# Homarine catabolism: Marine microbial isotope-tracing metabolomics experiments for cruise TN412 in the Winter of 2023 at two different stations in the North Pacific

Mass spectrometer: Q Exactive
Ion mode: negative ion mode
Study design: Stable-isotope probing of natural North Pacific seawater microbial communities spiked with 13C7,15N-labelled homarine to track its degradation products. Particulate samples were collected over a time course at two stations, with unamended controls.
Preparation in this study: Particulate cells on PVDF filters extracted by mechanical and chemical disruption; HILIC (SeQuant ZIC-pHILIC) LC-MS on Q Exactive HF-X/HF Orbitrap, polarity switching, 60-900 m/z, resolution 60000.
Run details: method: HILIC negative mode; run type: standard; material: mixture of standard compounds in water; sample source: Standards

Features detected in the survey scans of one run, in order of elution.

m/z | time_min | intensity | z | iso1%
82.048 | 5.87 | 4.7e4 | - | -
61.017 | 5.88 | 3.3e5 | - | -
61.017 | 5.88 | 2.5e5 | - | -
61.115 | 5.88 | 1.8e5 | - | -
211.912 | 5.88 | 6.5e4 | - | -
184.007 | 5.88 | 5.9e4 | - | -
212.132 | 5.88 | 5.2e4 | - | -
157.012 | 5.90 | 4.5e4 | - | -
293.176 | 5.91 | 6.5e4 | - | -
367.882 | 5.93 | 6.7e4 | - | -
116.927 | 5.94 | 4.5e5 | - | -
145.983 | 5.96 | 6.7e4 | - | -
213.074 | 5.99 | 1.8e5 | - | -
83.043 | 5.99 | 7.2e4 | - | -
135.019 | 5.99 | 5.3e4 | - | -
61.027 | 6.00 | 6.6e4 | - | -
163.070 | 6.02 | 5.2e4 | - | -
93.028 | 6.03 | 7.4e4 | - | -
120.043 | 6.03 | 5.7e4 | - | -
103.029 | 6.03 | 5.4e4 | - | -
107.060 | 6.03 | 5.3e4 | - | -
217.073 | 6.03 | 5.0e4 | - | -
94.040 | 6.05 | 1.8e5 | - | -
72.008 | 6.05 | 7.9e4 | - | -
203.057 | 6.05 | 6.5e4 | - | -
114.935 | 6.05 | 6.2e4 | - | -
153.066 | 6.05 | 5.6e4 | - | -
226.943 | 6.05 | 4.9e4 | - | -
232.084 | 6.05 | 4.9e4 | - | -
199.082 | 6.05 | 4.4e4 | - | -
347.886 | 6.06 | 7.1e4 | - | -
96.044 | 6.08 | 9.5e4 | - | -
152.082 | 6.08 | 8.4e4 | - | -
187.081 | 6.08 | 7.0e4 | - | -
197.083 | 6.08 | 6.1e4 | - | -
80.024 | 6.08 | 6.0e4 | - | -
207.088 | 6.08 | 5.9e4 | - | -
114.935 | 6.08 | 5.7e4 | - | -
96.019 | 6.08 | 5.6e4 | - | -
132.039 | 6.08 | 5.4e4 | - | -
93.019 | 6.08 | 4.9e4 | - | -
148.112 | 6.08 | 4.5e4 | - | -
215.094 | 6.11 | 8.5e4 | - | -
187.098 | 6.11 | 8.2e4 | - | -
61.036 | 6.11 | 7.1e4 | - | -
215.105 | 6.11 | 6.7e4 | - | -
215.069 | 6.11 | 5.4e4 | - | -
112.059 | 6.11 | 5.1e4 | - | -
61.001 | 6.14 | 3.5e5 | - | -
121.028 | 6.14 | 7.5e4 | - | -
117.928 | 6.15 | 7.5e4 | - | -
312.012 | 6.15 | 6.0e4 | - | -
123.945 | 6.15 | 4.7e4 | - | -
142.050 | 6.18 | 4.9e4 | - | -
117.020 | 6.20 | 9.5e4 | - | -
269.116 | 6.20 | 5.7e4 | - | -
135.038 | 6.20 | 4.7e4 | - | -
131.070 | 6.22 | 9.0e4 | - | -
184.007 | 6.22 | 6.3e4 | - | -
231.100 | 6.22 | 5.0e4 | - | -
64.018 | 6.23 | 6.9e4 | - | -
103.029 | 6.23 | 5.6e4 | - | -
176.065 | 6.23 | 5.6e4 | - | -
176.046 | 6.23 | 5.5e4 | - | -
181.051 | 6.23 | 5.5e4 | - | -
140.977 | 6.23 | 5.5e4 | - | -
119.060 | 6.25 | 2.9e5 | - | -
119.035 | 6.25 | 1.2e5 | - | -
115.050 | 6.25 | 9.6e4 | - | -
119.043 | 6.25 | 8.6e4 | - | -
226.110 | 6.25 | 8.4e4 | - | -
185.046 | 6.25 | 8.0e4 | - | -
226.073 | 6.25 | 6.7e4 | - | -
165.041 | 6.25 | 6.7e4 | - | -
215.094 | 6.25 | 6.0e4 | - | -
151.070 | 6.25 | 5.9e4 | - | -
97.003 | 6.25 | 5.9e4 | - | -
179.093 | 6.25 | 5.7e4 | - | -
240.100 | 6.25 | 5.3e4 | - | -
190.081 | 6.25 | 5.3e4 | - | -
124.059 | 6.26 | 7.4e4 | - | -
218.105 | 6.26 | 7.3e4 | - | -
72.992 | 6.26 | 6.8e4 | - | -
175.098 | 6.26 | 6.6e4 | - | -
164.065 | 6.26 | 5.9e4 | - | -
158.055 | 6.26 | 5.9e4 | - | -
240.089 | 6.26 | 5.1e4 | - | -
61.036 | 6.28 | 9.9e4 | - | -
85.003 | 6.28 | 6.4e4 | - | -
100.003 | 6.28 | 6.2e4 | - | -
114.055 | 6.28 | 4.5e4 | - | -
69.008 | 6.29 | 3.1e5 | - | -
99.019 | 6.29 | 2.9e5 | - | -
114.019 | 6.29 | 1.9e5 | - | -
76.003 | 6.29 | 1.3e5 | - | -
214.109 | 6.29 | 8.6e4 | - | -
242.105 | 6.29 | 6.8e4 | - | -
96.032 | 6.29 | 6.6e4 | - | -
188.082 | 6.29 | 5.1e4 | - | -
108.047 | 6.29 | 4.4e4 | - | -
